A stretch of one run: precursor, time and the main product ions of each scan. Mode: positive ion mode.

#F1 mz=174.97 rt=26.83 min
[174.97,999],
[125.99,544],
[131.01,489],
[151.59,469],
[53.62,427],
[116.93,407],
[143.99,407],
[106.99,400],
[127.29,365],
[133.06,365],
[158.01,365],
[136.58,358],
[141.08,358],
[134.94,351],
[145.96,351],
[170.97,351],
[116.54,324],
[154.98,324],
[96.98,317],
[98.95,310],
[137.50,310],
[152.08,310],
[156.97,310],
[126.00,303],
[138.97,303],
[158.97,296],
[138.94,282],
[119.05,269]

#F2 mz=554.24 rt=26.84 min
[554.24,999],
[518.21,280],
[537.24,235],
[538.26,225],
[536.23,168],
[552.23,165],
[420.17,149],
[413.76,141],
[484.13,139],
[538.79,139],
[302.20,134],
[500.21,134],
[498.31,129],
[227.93,125],
[453.68,125],
[457.03,125],
[275.68,122],
[380.33,117],
[494.78,117],
[326.12,115],
[101.48,113],
[431.82,113],
[135.14,110],
[426.07,110],
[455.98,110],
[538.48,110],
[341.07,108],
[91.12,105]

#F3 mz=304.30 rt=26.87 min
[304.30,999],
[282.92,356],
[212.23,307],
[221.65,245],
[269.62,234],
[136.93,220],
[156.43,217],
[286.20,206],
[198.41,203],
[261.93,196],
[218.60,182],
[240.53,182],
[198.97,178],
[195.97,171],
[261.90,171],
[292.00,164],
[228.98,161],
[304.34,161],
[190.96,154],
[270.59,154],
[154.94,150],
[192.96,150],
[264.90,147],
[251.91,143],
[214.78,140],
[302.20,140],
[284.91,136],
[302.39,136]

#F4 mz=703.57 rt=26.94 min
[184.08,999],
[703.58,262],
[206.05,161],
[69.06,153],
[184.10,153],
[627.92,148],
[94.86,146],
[69.74,134],
[52.42,129],
[105.56,129],
[97.46,121],
[510.80,121],
[703.64,121],
[550.80,119],
[185.09,114],
[588.24,114],
[570.59,109],
[646.94,106],
[701.65,106],
[624.76,104],
[184.18,101],
[343.13,101],
[89.45,99],
[675.65,99],
[77.01,96],
[299.14,96],
[70.43,94],
[444.77,94]

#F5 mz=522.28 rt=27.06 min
[498.50,999],
[341.31,708],
[429.85,618],
[414.97,572],
[389.88,563],
[454.07,509],
[339.31,481],
[486.98,481],
[468.55,463],
[337.27,454],
[354.31,445],
[327.23,436],
[412.26,427],
[499.00,427],
[369.86,409],
[163.03,390],
[319.19,390],
[113.10,372],
[96.21,363],
[149.48,363],
[132.64,354],
[464.22,354],
[483.31,354],
[421.26,345],
[473.75,345],
[479.11,345],
[489.49,345],
[502.24,345]

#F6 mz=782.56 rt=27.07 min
[184.07,999],
[146.98,314],
[65.55,266],
[538.77,257],
[599.50,227],
[738.61,222],
[724.55,214],
[760.50,209],
[745.71,205],
[51.46,201],
[185.08,196],
[689.17,192],
[660.22,188],
[576.52,183],
[600.50,179],
[645.31,179],
[753.22,170],
[66.16,161],
[125.00,161],
[178.06,161],
[368.86,161],
[782.57,161],
[553.92,157],
[573.34,157],
[600.55,157],
[780.57,157],
[184.18,153],
[721.47,153]

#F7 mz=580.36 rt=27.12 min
[538.25,999],
[540.24,849],
[556.26,812],
[404.89,712],
[424.20,712],
[398.84,687],
[479.94,687],
[395.36,662],
[457.84,649],
[508.77,637],
[521.26,624],
[228.19,612],
[558.27,612],
[563.28,599],
[522.22,575],
[441.81,562],
[539.36,562],
[528.28,549],
[538.13,537],
[270.20,524],
[491.03,524],
[506.22,524],
[539.26,524],
[396.34,512],
[468.36,500],
[509.90,500],
[520.24,500],
[541.07,500]

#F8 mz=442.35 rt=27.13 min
[442.35,999],
[391.87,257],
[419.26,233],
[421.77,229],
[348.94,225],
[366.86,217],
[406.09,217],
[414.56,217],
[283.88,213],
[324.07,213],
[434.07,209],
[271.92,205],
[396.71,205],
[404.85,197],
[371.77,193],
[442.45,193],
[109.10,189],
[270.20,189],
[232.06,185],
[372.18,185],
[396.84,180],
[442.40,180],
[52.53,177],
[130.05,177],
[144.10,177],
[378.83,177],
[388.21,177],
[402.13,177]

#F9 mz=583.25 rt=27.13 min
[583.26,999],
[531.17,379],
[495.20,367],
[370.14,337],
[557.27,337],
[539.24,325],
[251.12,307],
[520.25,307],
[428.76,301],
[490.16,295],
[503.26,295],
[460.09,277],
[524.25,277],
[556.25,277],
[343.13,271],
[533.75,271],
[247.24,265],
[306.03,265],
[368.22,265],
[155.01,259],
[271.09,259],
[233.08,253],
[519.26,253],
[553.20,253],
[410.31,247],
[489.42,247],
[509.22,247],
[530.82,247]

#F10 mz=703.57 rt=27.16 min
[184.07,999],
[703.57,347],
[185.07,233],
[617.38,163],
[657.83,148],
[569.56,140],
[185.09,129],
[166.06,122],
[650.48,122],
[156.05,116],
[504.14,116],
[546.15,116],
[565.78,116],
[103.39,114],
[598.79,114],
[125.01,111],
[447.87,111],
[475.18,109],
[661.36,109],
[698.26,109],
[703.40,106],
[184.16,104],
[660.37,104],
[91.30,101],
[159.56,101],
[52.20,96],
[448.26,96],
[605.77,96]

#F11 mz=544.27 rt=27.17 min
[507.50,999],
[498.49,959],
[544.27,885],
[217.00,447],
[508.50,439],
[136.05,422],
[374.82,414],
[87.29,390],
[352.88,390],
[412.78,390],
[464.86,390],
[489.48,382],
[379.62,374],
[526.59,374],
[430.87,366],
[469.84,366],
[515.58,366],
[509.48,357],
[521.23,357],
[115.78,349],
[508.00,349],
[146.12,325],
[519.01,317],
[503.09,309],
[504.96,309],
[229.12,300],
[359.13,300],
[499.15,300]

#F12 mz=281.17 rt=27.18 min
[281.17,999],
[112.49,324],
[259.94,319],
[221.92,303],
[214.57,298],
[208.45,287],
[243.60,287],
[167.89,276],
[260.92,276],
[263.91,266],
[277.12,255],
[237.95,250],
[249.14,244],
[230.93,239],
[257.93,239],
[135.12,234],
[171.06,234],
[206.59,234],
[148.02,229],
[203.04,229],
[251.91,229],
[266.95,229],
[277.21,229],
[279.18,218],
[219.43,213],
[270.92,213],
[266.15,207],
[250.96,202]

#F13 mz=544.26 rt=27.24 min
[498.48,999],
[499.00,602],
[544.26,541],
[375.29,404],
[442.49,404],
[451.50,397],
[519.51,374],
[360.26,359],
[450.80,359],
[354.85,351],
[454.19,351],
[341.31,343],
[387.25,343],
[415.08,343],
[430.89,343],
[375.61,336],
[500.62,336],
[529.03,336],
[526.28,313],
[499.53,305],
[501.11,305],
[458.73,297],
[507.98,297],
[523.23,297],
[481.50,290],
[494.79,290],
[502.22,290],
[98.07,282]

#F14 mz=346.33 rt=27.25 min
[346.33,999],
[312.93,511],
[308.61,459],
[297.88,444],
[321.35,437],
[52.67,422],
[184.08,422],
[223.57,414],
[315.13,414],
[319.90,414],
[230.92,407],
[222.12,400],
[251.62,400],
[284.15,385],
[310.31,385],
[297.62,370],
[323.63,370],
[327.12,370],
[327.99,363],
[227.21,355],
[302.40,355],
[344.06,348],
[344.31,333],
[172.11,326],
[218.63,318],
[284.90,318],
[329.80,318],
[313.28,303]

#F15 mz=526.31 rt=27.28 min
[341.30,999],
[475.84,444],
[339.28,431],
[407.61,372],
[472.49,372],
[381.75,366],
[493.80,346],
[421.28,340],
[143.44,333],
[437.09,333],
[489.28,327],
[487.26,313],
[368.29,307],
[399.28,307],
[106.04,300],
[393.29,294],
[442.78,294],
[501.50,294],
[299.15,287],
[403.73,281],
[342.42,274],
[504.46,274],
[446.80,268],
[523.23,268],
[468.77,261],
[524.15,261],
[526.31,261],
[501.97,255]

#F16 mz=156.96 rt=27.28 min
[133.98,999],
[124.97,680],
[142.98,633],
[125.97,455],
[115.97,384],
[61.02,372],
[107.96,343],
[113.21,307],
[106.96,301],
[125.47,296],
[134.48,296],
[112.91,290],
[107.00,272],
[139.00,272],
[145.49,266],
[116.98,219],
[133.88,213],
[151.74,213],
[94.55,201],
[108.78,165],
[143.40,77],
[143.57,71],
[143.93,53],
[83.85,35]

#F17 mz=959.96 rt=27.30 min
[959.98,999],
[750.71,508],
[802.61,466],
[343.11,441],
[146.98,350],
[805.86,341],
[839.74,325],
[813.13,283],
[941.10,258],
[890.28,241],
[755.32,216],
[894.96,191],
[946.77,191],
[873.41,175],
[738.46,133],
[923.79,92],
[584.26,75]

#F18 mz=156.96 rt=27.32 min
[115.97,999],
[133.98,890],
[106.96,760],
[124.97,442],
[134.03,442],
[132.99,405],
[142.98,405],
[124.06,398],
[134.48,333],
[152.95,333],
[157.09,333],
[97.21,319],
[123.48,304],
[138.98,268],
[78.69,253],
[81.48,253],
[116.93,253],
[138.31,253],
[135.75,246],
[143.48,246],
[113.96,203],
[57.43,195],
[116.46,138],
[145.83,138]

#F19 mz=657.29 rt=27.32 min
[655.28,999],
[371.17,737],
[299.14,731],
[297.13,426],
[300.14,396],
[369.14,329],
[488.22,329],
[515.22,329],
[216.98,280],
[537.30,274],
[654.23,274],
[562.77,268],
[655.32,268],
[301.14,256],
[502.23,244],
[559.24,238],
[574.25,219],
[653.88,219],
[522.31,213],
[389.35,207],
[238.17,201],
[384.17,201],
[555.30,201],
[544.80,195],
[655.21,195],
[301.88,189],
[331.23,189],
[480.78,189]

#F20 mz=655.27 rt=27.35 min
[371.16,999],
[655.27,837],
[369.14,702],
[583.74,477],
[547.37,459],
[617.92,441],
[275.94,432],
[268.06,414],
[231.06,405],
[567.16,396],
[299.14,387],
[112.43,369],
[165.08,369],
[551.75,360],
[606.22,360],
[608.69,360],
[184.11,351],
[297.12,351],
[372.16,351],
[531.80,342],
[343.30,333],
[561.82,333],
[86.70,324],
[279.12,324],
[540.25,324],
[592.75,324],
[238.11,315],
[361.12,315]

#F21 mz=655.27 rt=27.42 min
[655.28,999],
[297.12,977],
[583.26,637],
[584.25,351],
[298.12,335],
[623.14,335],
[191.18,302],
[521.73,302],
[370.04,296],
[398.87,296],
[470.48,285],
[590.77,285],
[567.73,280],
[448.14,274],
[650.39,274],
[652.75,269],
[521.12,263],
[593.10,263],
[532.81,258],
[541.94,258],
[560.03,258],
[371.15,252],
[438.24,252],
[522.35,252],
[555.24,241],
[555.58,241],
[566.81,241],
[270.12,236]

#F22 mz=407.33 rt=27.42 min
[407.33,999],
[123.06,697],
[375.18,449],
[365.89,441],
[281.03,434],
[347.18,434],
[298.59,418],
[269.92,403],
[384.27,403],
[373.87,395],
[287.13,380],
[387.26,372],
[399.76,372],
[405.77,356],
[300.89,349],
[313.19,333],
[242.54,325],
[295.20,325],
[135.00,310],
[305.10,310],
[354.57,302],
[371.11,302],
[297.19,287],
[340.56,279],
[363.09,279],
[389.31,279],
[404.85,279],
[267.96,271]

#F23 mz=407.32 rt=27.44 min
[407.33,999],
[123.06,484],
[389.32,254],
[257.97,226],
[298.14,205],
[236.88,198],
[357.54,198],
[243.62,188],
[218.16,181],
[324.20,181],
[374.87,178],
[350.86,174],
[386.89,174],
[391.51,174],
[216.49,167],
[147.11,164],
[313.45,157],
[331.91,157],
[300.83,150],
[343.18,150],
[233.93,146],
[266.70,146],
[384.65,143],
[146.03,139],
[294.33,139],
[313.21,132],
[387.19,132],
[405.80,132]

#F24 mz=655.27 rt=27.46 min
[297.12,999],
[655.28,720],
[583.26,600],
[299.14,321],
[369.14,286],
[298.14,282],
[584.25,254],
[230.03,244],
[432.20,219],
[486.82,215],
[155.06,212],
[526.89,208],
[596.65,205],
[555.26,201],
[316.16,191],
[272.11,187],
[595.75,187],
[254.10,184],
[534.52,184],
[183.57,180],
[238.11,180],
[268.13,180],
[492.81,180],
[539.00,180],
[650.37,180],
[539.48,176],
[635.08,176],
[180.05,173]

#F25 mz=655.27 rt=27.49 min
[655.28,999],
[297.12,591],
[583.25,270],
[134.95,254],
[496.81,233],
[75.48,229],
[425.02,229],
[653.35,229],
[527.64,225],
[524.47,212],
[176.39,208],
[651.45,208],
[298.13,204],
[653.44,196],
[655.52,196],
[266.97,191],
[372.15,191],
[513.33,191],
[566.19,187],
[607.24,187],
[427.70,183],
[463.20,183],
[555.09,183],
[584.25,183],
[203.05,179],
[337.34,179],
[355.15,179],
[466.81,179]

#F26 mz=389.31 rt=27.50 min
[371.27,999],
[371.77,616],
[389.31,616],
[300.90,389],
[351.41,377],
[373.27,365],
[316.08,353],
[370.76,347],
[380.27,347],
[162.94,341],
[300.86,335],
[346.90,329],
[368.87,317],
[150.07,299],
[337.92,299],
[387.33,293],
[371.37,287],
[380.79,281],
[264.27,275],
[252.63,269],
[311.11,269],
[321.89,263],
[355.53,263],
[116.01,257],
[172.94,257],
[183.04,257],
[346.20,257],
[370.78,251]

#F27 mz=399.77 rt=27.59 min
[339.22,999],
[321.21,893],
[377.76,804],
[357.19,583],
[374.07,548],
[371.25,530],
[158.99,513],
[295.19,504],
[379.25,504],
[319.95,486],
[378.76,486],
[396.27,469],
[388.78,442],
[360.37,433],
[315.14,424],
[364.07,416],
[372.06,416],
[388.26,416],
[319.19,407],
[361.06,407],
[378.90,407],
[316.88,398],
[320.11,398],
[110.98,389],
[340.40,389],
[343.21,389],
[299.13,380],
[381.21,380]

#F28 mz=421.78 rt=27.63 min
[400.26,999],
[308.30,587],
[339.21,534],
[371.26,496],
[348.83,488],
[129.52,473],
[163.04,450],
[138.34,427],
[380.29,427],
[409.26,420],
[375.15,412],
[283.57,404],
[158.09,397],
[362.92,397],
[210.97,389],
[365.00,389],
[371.76,389],
[180.96,381],
[295.19,381],
[341.13,381],
[249.02,374],
[372.28,374],
[308.87,359],
[402.23,359],
[341.16,351],
[420.22,351],
[337.20,343],
[358.21,343]

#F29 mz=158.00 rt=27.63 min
[124.98,999],
[142.98,799],
[133.98,587],
[134.94,425],
[134.97,418],
[120.46,400],
[131.00,368],
[125.00,350],
[125.97,350],
[106.96,337],
[136.55,331],
[97.96,325],
[98.97,325],
[143.98,319],
[154.98,319],
[134.48,312],
[154.49,306],
[116.47,300],
[152.96,300],
[146.43,293],
[88.96,287],
[115.96,275],
[118.94,250],
[151.98,231],
[146.90,225],
[111.07,212],
[127.99,194],
[134.32,169]

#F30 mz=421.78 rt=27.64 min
[380.27,999],
[380.70,507],
[375.13,455],
[376.18,455],
[47.38,448],
[371.77,448],
[399.77,448],
[275.17,433],
[372.78,433],
[377.19,433],
[220.10,426],
[371.82,426],
[410.29,419],
[371.27,411],
[364.85,404],
[130.57,389],
[395.30,389],
[408.91,382],
[246.62,375],
[293.17,375],
[367.14,375],
[387.91,375],
[391.86,353],
[395.73,353],
[340.23,345],
[371.26,345],
[402.81,345],
[407.88,345]

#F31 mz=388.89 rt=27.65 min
[380.27,999],
[341.12,695],
[380.78,686],
[371.37,591],
[272.92,556],
[387.31,547],
[181.77,521],
[232.02,513],
[371.26,513],
[388.77,504],
[326.45,495],
[175.03,478],
[261.15,478],
[322.71,460],
[361.20,460],
[364.90,460],
[386.32,443],
[386.38,434],
[293.62,426],
[315.46,426],
[387.27,426],
[353.96,408],
[141.09,400],
[357.25,400],
[339.53,391],
[370.25,391],
[62.51,382],
[356.61,382]

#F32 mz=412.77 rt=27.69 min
[371.27,999],
[339.22,817],
[412.79,616],
[321.21,540],
[371.78,540],
[322.21,534],
[380.27,515],
[240.05,390],
[270.64,390],
[401.91,371],
[362.27,364],
[320.18,358],
[357.23,358],
[393.15,352],
[253.15,346],
[392.77,339],
[319.19,308],
[379.87,308],
[313.26,302],
[381.78,302],
[223.05,295],
[371.25,295],
[372.27,295],
[409.94,295],
[380.24,289],
[390.27,289],
[392.80,289],
[255.70,283]

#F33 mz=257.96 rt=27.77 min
[252.95,999],
[234.94,742],
[236.95,632],
[72.76,522],
[223.33,513],
[226.91,513],
[203.15,486],
[167.06,477],
[198.92,440],
[56.90,422],
[117.93,403],
[200.94,403],
[119.08,394],
[216.93,367],
[221.15,358],
[198.92,339],
[201.12,330],
[124.97,321],
[136.92,321],
[186.92,321],
[247.99,312],
[156.00,302],
[158.92,302],
[218.94,293],
[232.62,275],
[236.02,275],
[94.51,257],
[182.95,238]

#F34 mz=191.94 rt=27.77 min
[177.96,999],
[149.03,540],
[156.57,500],
[135.05,475],
[190.14,475],
[152.06,401],
[172.10,401],
[166.48,393],
[144.94,385],
[91.06,377],
[153.03,360],
[167.51,344],
[156.91,328],
[176.55,311],
[134.94,295],
[107.51,287],
[108.91,279],
[190.16,270],
[124.94,237],
[75.32,229],
[135.94,188],
[150.09,147],
[177.00,139],
[145.96,115],
[152.95,98],
[156.73,90],
[166.53,49]

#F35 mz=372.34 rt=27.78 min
[372.34,999],
[129.09,556],
[270.28,402],
[257.65,360],
[339.89,330],
[261.16,314],
[179.05,309],
[362.26,309],
[268.94,304],
[341.39,299],
[182.26,293],
[265.06,288],
[304.90,288],
[118.68,278],
[190.16,278],
[265.54,273],
[129.11,263],
[138.52,258],
[310.61,258],
[202.14,252],
[242.37,252],
[302.74,252],
[46.15,247],
[191.94,247],
[332.89,247],
[361.42,247],
[300.86,242],
[332.07,242]

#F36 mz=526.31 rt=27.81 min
[341.31,999],
[421.27,414],
[508.29,373],
[524.29,293],
[505.72,267],
[106.05,257],
[137.14,252],
[399.78,252],
[399.84,252],
[476.47,252],
[419.25,247],
[430.86,247],
[479.77,247],
[175.72,237],
[207.13,237],
[109.10,227],
[342.32,227],
[121.10,222],
[142.03,222],
[281.15,222],
[344.62,222],
[286.04,212],
[354.30,212],
[430.82,207],
[451.07,207],
[526.32,207],
[339.29,202],
[422.82,197]

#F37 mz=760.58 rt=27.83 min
[184.07,999],
[760.58,181],
[758.58,89],
[120.96,53],
[574.78,49],
[618.75,48],
[475.17,47],
[72.95,47],
[140.11,47],
[78.75,46],
[80.98,44],
[211.15,44],
[110.76,43],
[476.17,43],
[683.04,43],
[354.28,42],
[652.69,42],
[125.00,41],
[143.83,41],
[339.28,41],
[186.10,40],
[241.13,40],
[502.21,40],
[623.65,40],
[50.93,40],
[76.86,40],
[242.15,40],
[600.53,40]

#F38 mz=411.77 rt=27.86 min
[339.22,999],
[357.23,638],
[337.21,579],
[322.22,447],
[403.78,427],
[267.14,375],
[288.10,375],
[68.37,368],
[341.25,368],
[371.77,368],
[146.11,361],
[292.18,355],
[371.28,355],
[125.00,348],
[380.25,348],
[343.20,342],
[390.01,342],
[321.37,335],
[320.91,322],
[321.21,315],
[341.92,315],
[324.36,309],
[331.25,309],
[253.15,302],
[272.15,302],
[349.20,296],
[350.88,296],
[274.86,289]

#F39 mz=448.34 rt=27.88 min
[448.34,999],
[407.22,239],
[339.22,235],
[340.24,235],
[313.20,225],
[435.10,215],
[329.41,208],
[399.95,208],
[402.27,198],
[407.33,198],
[448.48,198],
[121.73,194],
[125.01,191],
[380.84,191],
[396.23,188],
[344.19,181],
[395.59,177],
[351.14,174],
[144.05,170],
[341.27,170],
[359.27,170],
[432.02,170],
[118.98,167],
[175.06,167],
[267.29,167],
[398.76,167],
[446.37,167],
[208.12,164]

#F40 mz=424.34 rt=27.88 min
[424.34,999],
[241.93,407],
[405.76,392],
[293.22,371],
[81.35,364],
[212.67,357],
[374.63,357],
[343.05,350],
[307.13,335],
[382.97,328],
[199.10,314],
[260.59,314],
[385.26,314],
[271.65,307],
[331.22,307],
[372.44,307],
[133.10,300],
[144.10,293],
[317.38,293],
[333.15,293],
[292.91,285],
[368.25,285],
[274.29,271],
[372.20,271],
[378.75,271],
[184.07,264],
[210.07,264],
[387.18,264]

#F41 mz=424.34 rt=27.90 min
[424.34,999],
[314.23,337],
[318.89,320],
[421.38,315],
[293.08,310],
[256.79,304],
[375.87,299],
[376.37,299],
[387.91,288],
[172.03,282],
[382.15,282],
[405.24,277],
[388.50,266],
[402.32,250],
[422.71,250],
[363.22,244],
[399.05,244],
[117.72,239],
[269.97,233],
[357.14,233],
[172.94,217],
[295.19,217],
[345.21,212],
[378.89,212],
[109.10,206],
[343.19,206],
[383.26,206],
[361.87,201]

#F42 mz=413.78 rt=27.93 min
[339.22,999],
[371.31,765],
[125.00,693],
[339.27,612],
[157.54,524],
[378.09,524],
[321.21,508],
[366.87,508],
[240.04,500],
[340.21,491],
[237.18,467],
[363.54,459],
[320.07,443],
[131.53,435],
[338.21,427],
[185.08,419],
[397.36,419],
[133.10,411],
[343.20,411],
[294.21,403],
[371.26,403],
[388.89,395],
[391.67,395],
[396.97,395],
[154.95,387],
[313.21,387],
[380.26,387],
[359.89,379]

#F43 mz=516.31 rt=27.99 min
[184.07,999],
[443.26,480],
[49.16,361],
[417.54,348],
[427.29,348],
[298.08,335],
[362.77,322],
[489.31,309],
[514.29,309],
[442.82,296],
[447.04,296],
[514.26,296],
[157.54,289],
[409.27,283],
[473.21,276],
[438.49,263],
[493.18,263],
[496.27,263],
[516.29,263],
[321.18,256],
[473.18,256],
[323.27,250],
[384.78,243],
[468.58,243],
[349.40,237],
[398.83,237],
[497.27,237],
[516.33,237]

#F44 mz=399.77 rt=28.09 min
[399.77,999],
[339.22,989],
[184.07,858],
[311.19,848],
[371.26,838],
[260.91,777],
[329.22,737],
[280.66,706],
[378.69,676],
[344.80,666],
[263.40,616],
[318.36,605],
[240.46,585],
[318.64,585],
[363.12,575],
[378.75,575],
[379.26,575],
[301.89,555],
[274.70,545],
[320.11,535],
[286.88,525],
[370.85,525],
[386.77,525],
[389.26,525],
[151.02,515],
[203.06,515],
[367.19,515],
[380.28,515]

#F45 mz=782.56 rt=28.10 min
[184.08,999],
[782.57,370],
[607.26,282],
[673.75,259],
[577.51,254],
[107.12,250],
[610.13,231],
[191.60,222],
[780.53,217],
[185.07,213],
[311.27,204],
[723.12,204],
[725.52,204],
[761.24,199],
[504.33,190],
[730.14,190],
[66.78,185],
[301.15,185],
[522.34,185],
[309.12,180],
[642.70,180],
[698.47,180],
[760.57,180],
[119.24,176],
[146.98,176],
[723.21,176],
[599.49,171],
[640.14,171]

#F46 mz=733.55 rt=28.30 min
[184.07,999],
[523.02,489],
[531.32,438],
[615.78,401],
[585.34,350],
[636.85,350],
[112.93,328],
[161.13,328],
[370.26,328],
[142.48,321],
[131.96,306],
[597.74,306],
[728.54,306],
[481.34,284],
[668.24,284],
[146.74,270],
[247.02,270],
[547.21,262],
[709.72,262],
[549.38,255],
[583.25,255],
[589.25,255],
[688.18,255],
[719.10,255],
[229.14,248],
[538.75,233],
[733.58,233],
[628.75,226]

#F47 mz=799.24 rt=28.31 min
[641.22,999],
[623.20,890],
[337.09,763],
[642.22,699],
[355.09,672],
[338.08,590],
[355.06,545],
[627.70,536],
[455.50,518],
[355.12,481],
[624.25,454],
[536.53,445],
[706.80,445],
[623.24,436],
[249.10,427],
[350.65,427],
[756.71,409],
[796.53,409],
[481.32,400],
[751.69,390],
[538.52,363],
[679.05,354],
[171.07,345],
[414.32,345],
[624.22,345],
[641.77,345],
[355.30,336],
[643.23,336]

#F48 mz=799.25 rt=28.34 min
[641.22,999],
[799.57,693],
[218.40,567],
[159.09,522],
[525.81,486],
[637.20,459],
[83.73,441],
[641.11,441],
[637.12,405],
[642.23,405],
[361.10,396],
[695.68,396],
[758.86,396],
[538.51,387],
[685.35,387],
[355.08,378],
[674.05,378],
[146.98,360],
[337.09,360],
[643.24,351],
[305.11,342],
[313.09,342],
[576.17,342],
[629.25,342],
[770.85,333],
[350.03,324],
[625.24,324],
[623.21,315]

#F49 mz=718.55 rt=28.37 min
[577.51,999],
[575.51,578],
[718.53,541],
[668.71,513],
[698.54,486],
[586.27,477],
[184.07,467],
[678.31,467],
[264.28,458],
[675.90,449],
[567.77,440],
[490.22,431],
[575.50,431],
[403.90,412],
[693.33,412],
[683.74,403],
[325.57,385],
[391.03,367],
[518.22,358],
[438.70,339],
[715.43,339],
[531.36,330],
[553.55,330],
[149.13,321],
[577.55,321],
[578.53,321],
[483.79,312],
[528.34,312]

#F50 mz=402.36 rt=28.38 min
[283.26,999],
[402.36,383],
[339.21,280],
[321.21,224],
[284.27,200],
[313.20,180],
[362.25,122],
[162.95,114],
[299.14,113],
[234.02,105],
[368.52,103],
[402.62,103],
[357.24,101],
[389.83,100],
[202.95,98],
[291.63,97],
[322.23,97],
[383.43,97],
[110.10,95],
[357.36,95],
[92.78,92],
[143.10,92],
[163.02,92],
[204.47,92],
[341.23,90],
[358.87,90],
[361.94,90],
[317.09,88]

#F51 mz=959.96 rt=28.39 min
[959.97,999],
[865.28,512],
[960.04,471],
[556.09,424],
[868.11,424],
[474.98,336],
[871.71,320],
[876.53,320],
[914.24,320],
[927.61,304],
[714.68,296],
[849.95,296],
[891.69,296],
[862.60,288],
[916.57,280],
[790.53,272],
[424.22,264],
[559.25,256],
[693.21,256],
[929.58,248],
[723.77,240],
[851.55,232],
[634.32,224],
[957.50,224],
[339.14,208],
[876.66,208],
[921.70,208],
[896.27,200]

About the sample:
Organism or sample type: Mus musculus
MS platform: maXis
Material: intestine
Project: Autism MIA mouse model 20140808
Tags: proteomics
